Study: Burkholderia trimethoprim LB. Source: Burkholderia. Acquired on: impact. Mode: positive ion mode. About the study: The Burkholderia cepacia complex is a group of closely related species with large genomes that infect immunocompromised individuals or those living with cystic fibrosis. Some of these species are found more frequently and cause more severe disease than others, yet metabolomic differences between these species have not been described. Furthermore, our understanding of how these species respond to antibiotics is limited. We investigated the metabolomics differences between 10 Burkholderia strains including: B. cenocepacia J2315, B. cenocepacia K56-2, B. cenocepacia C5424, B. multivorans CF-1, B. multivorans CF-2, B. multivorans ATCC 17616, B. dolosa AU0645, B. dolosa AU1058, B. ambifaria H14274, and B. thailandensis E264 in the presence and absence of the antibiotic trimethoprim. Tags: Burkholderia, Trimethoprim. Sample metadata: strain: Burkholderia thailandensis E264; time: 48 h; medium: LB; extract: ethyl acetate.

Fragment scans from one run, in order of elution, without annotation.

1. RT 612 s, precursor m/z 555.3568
mz_array = [270.1852,271.1887,286.1803,287.1836]
intensity_array = [100,18,60,10]

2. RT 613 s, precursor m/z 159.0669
mz_array = [92.0497,103.0539,120.0434,130.0651,159.0676]
intensity_array = [7,5,10,35,100]

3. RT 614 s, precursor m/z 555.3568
mz_array = [270.1848,271.1881,286.1797,287.1832]
intensity_array = [100,17,47,8]

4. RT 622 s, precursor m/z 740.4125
mz_array = [312.1930,406.2342,448.2448,449.2496,450.2498,664.3959,665.3986,666.4014,740.4111]
intensity_array = [6,9,100,26,4,62,27,7,85]

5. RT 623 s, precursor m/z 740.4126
mz_array = [123.0641,206.1149,312.1944,406.2339,448.2450,449.2501,664.3973,665.4012,666.4024,740.4111]
intensity_array = [5,4,7,8,99,24,53,21,5,100]

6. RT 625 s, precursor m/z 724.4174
mz_array = [432.2505,433.2549,528.3438,648.4020,649.4053,650.4079,724.4177]
intensity_array = [16,5,4,81,34,7,100]

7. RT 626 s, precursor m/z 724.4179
mz_array = [432.2518,433.2534,528.3463,648.4022,649.4059,650.4077,724.4183]
intensity_array = [15,4,4,79,32,7,100]

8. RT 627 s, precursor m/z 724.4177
mz_array = [432.2502,433.2552,528.3456,648.4016,649.4050,650.4075,724.4161]
intensity_array = [15,3,3,77,32,7,100]

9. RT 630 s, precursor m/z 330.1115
mz_array = [231.0803,232.0839,259.0749,268.1703,312.0991,330.1121]
intensity_array = [23,5,16,8,4,100]

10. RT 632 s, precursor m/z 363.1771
mz_array = [108.0435,137.0221,248.2005,249.1457,250.1496,274.1793,292.1914,319.1878,320.1925,363.1774]
intensity_array = [7,4,5,29,6,12,12,12,4,100]

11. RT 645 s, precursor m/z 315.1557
mz_array = [132.0431,146.0595,158.0596,172.0749,184.0745,198.0905,256.1685,282.1846,283.1888,315.1558]
intensity_array = [4,6,10,6,16,5,10,43,9,100]

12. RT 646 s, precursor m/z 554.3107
mz_array = [120.0436,121.0468,125.0226,125.0954,153.0177,262.1430,263.1479,293.1742,294.1772]
intensity_array = [100,8,15,28,5,49,6,29,6]

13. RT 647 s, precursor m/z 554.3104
mz_array = [120.0436,121.0468,125.0228,125.0955,153.0174,262.1433,263.1472,293.1740,294.1779]
intensity_array = [100,8,14,26,6,42,6,26,5]

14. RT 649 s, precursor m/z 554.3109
mz_array = [120.0436,121.0472,125.0226,125.0952,153.0179,262.1429,263.1457,293.1735,294.1760]
intensity_array = [100,5,25,23,8,38,5,38,6]

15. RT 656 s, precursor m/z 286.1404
mz_array = [86.0959,132.1016,173.0832,175.0624,184.0754,198.0911,199.0976,238.2172,284.2006,286.1417]
intensity_array = [40,39,28,11,34,9,7,7,100,29]

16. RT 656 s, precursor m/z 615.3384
mz_array = [300.1951,317.1615,329.1613,347.1707,361.1518,389.1826,390.1860,407.1933,408.1966,615.3392]
intensity_array = [14,15,53,18,12,48,10,72,14,100]

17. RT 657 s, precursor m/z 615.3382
mz_array = [272.1651,300.1962,314.1754,317.1620,329.1612,347.1720,389.1826,407.1929,408.1965,615.3401]
intensity_array = [12,25,14,19,49,18,49,77,15,100]

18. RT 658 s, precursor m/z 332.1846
mz_array = [172.0746,190.0489,191.0557,200.0701,272.1638,273.1700,298.1795,299.1870,318.0576,319.0648]
intensity_array = [11,14,11,12,13,10,17,23,100,65]

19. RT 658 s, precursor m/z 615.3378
mz_array = [272.1639,300.1954,301.1981,314.1749,317.1603,329.1602,347.1700,389.1814,407.1924,615.3374]
intensity_array = [21,39,16,21,17,46,19,45,77,100]

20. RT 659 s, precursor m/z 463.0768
mz_array = [317.0500,359.0847,360.0872,361.0205,376.0453,377.0487,401.0395,417.0708,418.0790,463.0767]
intensity_array = [11,20,6,9,63,15,6,15,7,100]

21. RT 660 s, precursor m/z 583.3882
mz_array = [284.1999,285.2035,300.1948,301.1982]
intensity_array = [100,20,58,11]

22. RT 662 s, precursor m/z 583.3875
mz_array = [284.2000,285.2031,300.1947,301.1982]
intensity_array = [100,20,59,12]

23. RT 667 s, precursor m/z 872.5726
mz_array = [306.1823,307.1847,324.1940,589.3745,590.3791]
intensity_array = [100,19,5,21,7]

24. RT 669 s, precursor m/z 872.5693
mz_array = [306.1819,307.1855,324.1942,589.3751,590.3781]
intensity_array = [100,19,5,19,9]

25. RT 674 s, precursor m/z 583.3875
mz_array = [284.2000,285.2032,300.1949,301.1982]
intensity_array = [100,19,56,11]

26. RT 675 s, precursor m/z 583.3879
mz_array = [284.2002,285.2035,300.1951,301.1987]
intensity_array = [100,20,59,12]

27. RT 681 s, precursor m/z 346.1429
mz_array = [231.0797,259.0767,303.0887,304.0974,330.1124,331.1196,346.1439]
intensity_array = [10,10,4,11,16,18,100]

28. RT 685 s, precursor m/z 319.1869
mz_array = [120.0802,121.0832,166.0854,167.0885,319.1873]
intensity_array = [16,1,13,1,100]

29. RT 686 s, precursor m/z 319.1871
mz_array = [120.0804,121.0834,166.0855,319.1877]
intensity_array = [10,1,8,100]

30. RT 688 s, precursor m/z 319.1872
mz_array = [120.0802,166.0856,275.1830,319.1875]
intensity_array = [10,9,4,100]

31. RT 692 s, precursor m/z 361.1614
mz_array = [154.0827,361.1603]
intensity_array = [3,100]

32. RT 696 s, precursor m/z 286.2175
mz_array = [144.0801,145.0864,173.0831,174.0870,186.0905,187.0968,200.1063,284.1999,286.2182]
intensity_array = [5,1,32,8,12,5,2,8,100]

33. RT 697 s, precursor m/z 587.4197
mz_array = [284.2011,286.2159,287.2188,300.1953,301.1985,302.2108,303.2138]
intensity_array = [6,100,18,14,5,51,9]

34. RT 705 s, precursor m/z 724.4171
mz_array = [123.0646,312.1920,390.2395,414.2390,432.2502,433.2537,648.4014,649.4041,650.4084,724.4158]
intensity_array = [7,6,7,7,100,27,70,26,10,83]

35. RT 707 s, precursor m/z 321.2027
mz_array = [83.0854,139.0401,167.1422,321.2033]
intensity_array = [4,7,38,100]

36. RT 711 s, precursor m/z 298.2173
mz_array = [144.0803,172.0752,173.0838,174.0874,184.0752,186.0908,187.0973,198.0908,200.1063,298.2177]
intensity_array = [8,5,41,13,11,12,5,10,5,100]

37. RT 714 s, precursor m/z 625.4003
mz_array = [286.1793,298.2156,299.2197,328.1893]
intensity_array = [22,100,19,17]

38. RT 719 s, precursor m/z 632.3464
mz_array = [167.0336,167.1424,307.1903,308.1933,329.1720,330.1756,347.1828,479.2545,479.7570]
intensity_array = [6,6,20,4,100,12,15,15,8]

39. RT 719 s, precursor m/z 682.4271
mz_array = [263.1616,376.2459,377.2490]
intensity_array = [13,100,21]

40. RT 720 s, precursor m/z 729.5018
mz_array = [263.1619,376.2453,377.2494]
intensity_array = [10,100,22]

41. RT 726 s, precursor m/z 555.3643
mz_array = [70.0647,289.1768,290.1805,373.0718,375.0682]
intensity_array = [4,100,16,11,5]

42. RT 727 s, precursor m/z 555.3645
mz_array = [70.0647,289.1768,290.1809,373.0699,374.0742,375.0714]
intensity_array = [6,100,14,28,5,12]

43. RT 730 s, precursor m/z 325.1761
mz_array = [173.0831,284.2006,285.2025,286.1805,325.1776]
intensity_array = [10,55,7,3,100]

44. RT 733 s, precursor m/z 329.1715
mz_array = [184.0736,200.1058,228.0991,286.1786,327.2499,329.1713]
intensity_array = [5,12,7,10,14,100]

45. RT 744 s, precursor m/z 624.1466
mz_array = [284.2013,288.1012,316.0963,317.1001,624.1470]
intensity_array = [8,20,100,21,21]

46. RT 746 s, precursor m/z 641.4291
mz_array = [300.1953,300.2313,301.1986,301.2349,342.2056,343.2091]
intensity_array = [56,100,12,21,57,12]

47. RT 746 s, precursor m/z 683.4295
mz_array = [300.1952,301.1987,342.2058,343.2094,683.4357]
intensity_array = [78,16,100,23,4]

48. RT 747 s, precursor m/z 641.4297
mz_array = [300.1950,300.2312,301.1405,301.1982,301.2347,342.2054,343.2096]
intensity_array = [63,100,5,12,24,58,12]

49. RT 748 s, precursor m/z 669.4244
mz_array = [300.1948,301.1984,328.2261,329.2296,342.2053,343.2091]
intensity_array = [51,10,100,21,62,13]

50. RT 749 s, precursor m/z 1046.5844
mz_array = [220.0720,221.0796,253.0699,282.1839,305.1737,364.1871,365.1903,705.3858,706.3894,707.3918]
intensity_array = [10,17,19,9,25,100,22,65,28,6]

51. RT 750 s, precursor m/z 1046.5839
mz_array = [220.0728,221.0800,253.0709,305.1741,306.1779,364.1880,365.1909,705.3865,706.3894,707.3931]
intensity_array = [9,17,22,26,5,100,22,66,30,6]

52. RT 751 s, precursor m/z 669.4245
mz_array = [300.1961,301.1998,328.2272,329.2307,342.2067,343.2106]
intensity_array = [57,11,100,23,63,12]

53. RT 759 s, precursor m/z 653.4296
mz_array = [300.1952,301.1993,312.2315,313.2351,342.2056,343.2093]
intensity_array = [31,5,100,22,32,7]

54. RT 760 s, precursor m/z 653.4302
mz_array = [300.1949,301.1984,312.2314,313.2347,342.2059,343.2093]
intensity_array = [29,6,100,21,30,6]

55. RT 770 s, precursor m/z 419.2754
mz_array = [282.1838,283.1877,419.2763]
intensity_array = [13,5,100]

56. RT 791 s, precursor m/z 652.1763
mz_array = [330.1124,331.1156,652.1785]
intensity_array = [100,21,23]

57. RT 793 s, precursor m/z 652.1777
mz_array = [330.1120,331.1154,652.1784]
intensity_array = [100,23,25]

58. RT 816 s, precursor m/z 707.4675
mz_array = [333.2032,334.2076,365.2294,366.2324]
intensity_array = [34,6,100,19]

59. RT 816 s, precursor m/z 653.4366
mz_array = [333.2036,334.2057,365.2296,366.2327]
intensity_array = [41,7,100,22]

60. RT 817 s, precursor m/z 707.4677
mz_array = [333.2026,334.2056,365.2287,366.2324]
intensity_array = [33,6,100,20]

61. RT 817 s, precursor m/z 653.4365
mz_array = [333.2037,334.2059,365.2292,366.2333]
intensity_array = [34,6,100,18]

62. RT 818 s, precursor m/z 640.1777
mz_array = [291.0471,292.0511,292.0965,306.0701,317.0630,318.1116,319.0433,334.0656,349.0888,350.0912]
intensity_array = [69,12,17,35,45,25,16,21,100,22]

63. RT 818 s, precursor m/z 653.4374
mz_array = [333.2042,334.2073,365.2297,366.2335]
intensity_array = [34,6,100,20]

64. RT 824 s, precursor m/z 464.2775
mz_array = [173.0826,276.1957,300.1955,301.1988,464.2814]
intensity_array = [5,7,100,21,4]

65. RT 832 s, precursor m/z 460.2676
mz_array = [104.0491,132.0803,160.0751,161.0785,188.0698,222.0759,278.1022,279.1051,460.2692]
intensity_array = [5,5,100,11,5,6,55,8,5]

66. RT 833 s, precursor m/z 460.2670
mz_array = [104.0482,132.0796,160.0747,161.0784,188.0696,222.0751,278.1018,279.1047,460.2687]
intensity_array = [4,6,100,10,5,7,59,9,5]

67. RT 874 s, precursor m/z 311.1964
mz_array = [173.0822,311.1976]
intensity_array = [9,100]

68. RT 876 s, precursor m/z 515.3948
mz_array = [112.0271,131.0003,223.0471,231.1416,295.1932,313.2042,350.2561,350.7586,387.2414,515.3942]
intensity_array = [33,15,28,44,17,14,100,44,16,45]

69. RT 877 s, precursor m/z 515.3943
mz_array = [112.0270,131.0004,223.0479,231.1418,295.1927,313.2036,350.2569,350.7585,387.2409,515.3959]
intensity_array = [31,15,26,39,16,13,100,39,18,39]

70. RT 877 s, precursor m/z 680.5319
mz_array = [231.1413,350.2565,350.7584,351.2597,353.2649,354.2685,515.3947,515.8968,516.3979]
intensity_array = [11,67,28,7,100,17,30,20,7]

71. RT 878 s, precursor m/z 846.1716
mz_array = [350.2567,350.7584,351.2603,515.3948,515.8962,516.3978]
intensity_array = [100,44,11,42,27,9]

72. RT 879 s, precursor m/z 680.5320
mz_array = [231.1421,350.2574,350.7590,351.2605,353.2656,354.2690,515.3957,515.8978,516.3992]
intensity_array = [12,67,30,8,100,18,29,19,7]

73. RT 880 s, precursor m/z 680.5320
mz_array = [231.1419,350.2572,350.7589,351.2606,353.2654,354.2691,515.3956,515.8973,516.3989]
intensity_array = [10,64,27,6,100,17,29,19,7]

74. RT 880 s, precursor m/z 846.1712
mz_array = [350.2568,350.7586,351.2594,515.3956,515.8971,516.3984]
intensity_array = [100,42,11,39,23,8]

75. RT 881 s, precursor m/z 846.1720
mz_array = [350.2573,350.7587,351.2599,515.3957,515.8968,516.3979]
intensity_array = [100,42,9,40,26,9]

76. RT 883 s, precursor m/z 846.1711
mz_array = [350.2573,350.7593,351.2599,515.3954,515.8973,516.3987]
intensity_array = [100,41,11,41,29,9]

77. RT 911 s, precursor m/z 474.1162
mz_array = [173.0819,176.0694,198.0909,300.1949,301.1975,472.1190,474.1152]
intensity_array = [7,4,8,100,23,8,16]

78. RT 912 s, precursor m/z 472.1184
mz_array = [173.0827,198.0893,300.1943,301.1975,472.1195]
intensity_array = [5,5,100,14,16]

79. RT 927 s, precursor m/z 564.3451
mz_array = [173.0826,282.1845,283.1874,284.2003,564.3471]
intensity_array = [5,100,20,23,10]

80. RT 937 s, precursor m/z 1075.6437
mz_array = [167.1418,505.3287,506.3322,549.3179,550.3215,551.3259,809.4765,809.9766,810.4797]
intensity_array = [5,34,10,100,34,6,8,9,6]

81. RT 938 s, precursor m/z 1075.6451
mz_array = [167.1422,505.3289,506.3318,549.3179,550.3214,551.3229,809.4731,809.9775,810.4779]
intensity_array = [5,27,8,100,32,5,6,8,5]

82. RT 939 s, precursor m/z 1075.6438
mz_array = [167.1420,505.3276,506.3320,549.3174,550.3205,551.3228,809.4746,809.9755,810.4749]
intensity_array = [8,22,6,100,29,4,4,7,5]

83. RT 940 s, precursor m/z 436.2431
mz_array = [170.0563,212.0667,436.2440]
intensity_array = [5,24,100]

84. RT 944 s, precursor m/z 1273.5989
mz_array = [581.2422,582.2471,637.3048,638.3080,639.3113,1273.6033]
intensity_array = [14,5,100,35,7,53]

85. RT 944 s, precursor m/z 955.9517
mz_array = [581.2426,582.2458,637.3041,638.3076,639.3097]
intensity_array = [27,10,100,36,8]

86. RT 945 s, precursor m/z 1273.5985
mz_array = [581.2431,582.2466,637.3053,638.3088,639.3123,1273.6027]
intensity_array = [14,4,100,35,6,54]

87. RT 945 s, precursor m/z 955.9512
mz_array = [581.2430,582.2476,637.3056,638.3083,639.3119]
intensity_array = [27,9,100,37,7]

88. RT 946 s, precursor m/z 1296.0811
mz_array = [659.2864,660.2902,661.2940,977.4354,977.9366,978.4399,978.9387,1293.0808,1293.5847,1296.0856]
intensity_array = [100,35,7,20,22,12,5,5,6,38]

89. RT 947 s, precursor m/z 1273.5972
mz_array = [581.2418,637.3041,638.3080,639.3117,1273.6035]
intensity_array = [12,100,32,6,68]

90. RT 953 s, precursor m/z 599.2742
mz_array = [167.1427,299.1628,499.1538,599.2767]
intensity_array = [4,10,8,100]

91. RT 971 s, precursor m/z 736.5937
mz_array = [378.2881,378.7899,381.2964,382.2999,557.4417,557.9431,558.4447]
intensity_array = [29,13,100,17,19,13,5]

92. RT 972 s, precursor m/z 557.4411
mz_array = [112.0269,131.0001,223.0484,245.1581,323.2254,341.2340,378.2882,378.7894,415.2701,557.4409]
intensity_array = [33,16,24,60,22,19,100,52,19,98]

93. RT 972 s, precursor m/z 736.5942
mz_array = [378.2882,378.7899,379.2911,381.2966,382.2997,557.4417,557.9431,558.4447]
intensity_array = [30,14,5,100,18,16,12,5]

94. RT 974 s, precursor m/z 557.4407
mz_array = [112.0268,223.0477,245.1575,254.1625,323.2237,341.2373,378.2874,378.7894,415.2723,557.4400]
intensity_array = [33,27,85,13,16,18,100,50,21,93]

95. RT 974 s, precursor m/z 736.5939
mz_array = [378.2881,378.7897,379.2921,381.2960,382.2997,557.4417,557.9431,558.4441]
intensity_array = [31,16,4,100,19,17,12,4]

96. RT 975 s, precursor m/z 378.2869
mz_array = [85.1004,112.0266,131.0001,149.0105,223.0472,323.2245,341.2347,341.3030,359.2447,378.2874]
intensity_array = [6,22,30,8,11,19,19,7,13,100]

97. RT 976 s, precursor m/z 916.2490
mz_array = [378.2884,378.7899,379.2903,557.4405,557.9426,558.4440,736.5955]
intensity_array = [100,43,13,57,38,16,6]

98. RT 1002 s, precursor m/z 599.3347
mz_array = [105.0318,187.0638,299.1635,300.1674,300.1949,301.1978]
intensity_array = [4,5,100,18,49,13]

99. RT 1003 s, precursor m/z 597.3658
mz_array = [187.0624,256.1691,299.1642,300.1953,301.1982,597.3683]
intensity_array = [11,10,45,100,18,10]

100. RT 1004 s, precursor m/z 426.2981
mz_array = [300.1952,301.1973,426.2990]
intensity_array = [100,23,23]
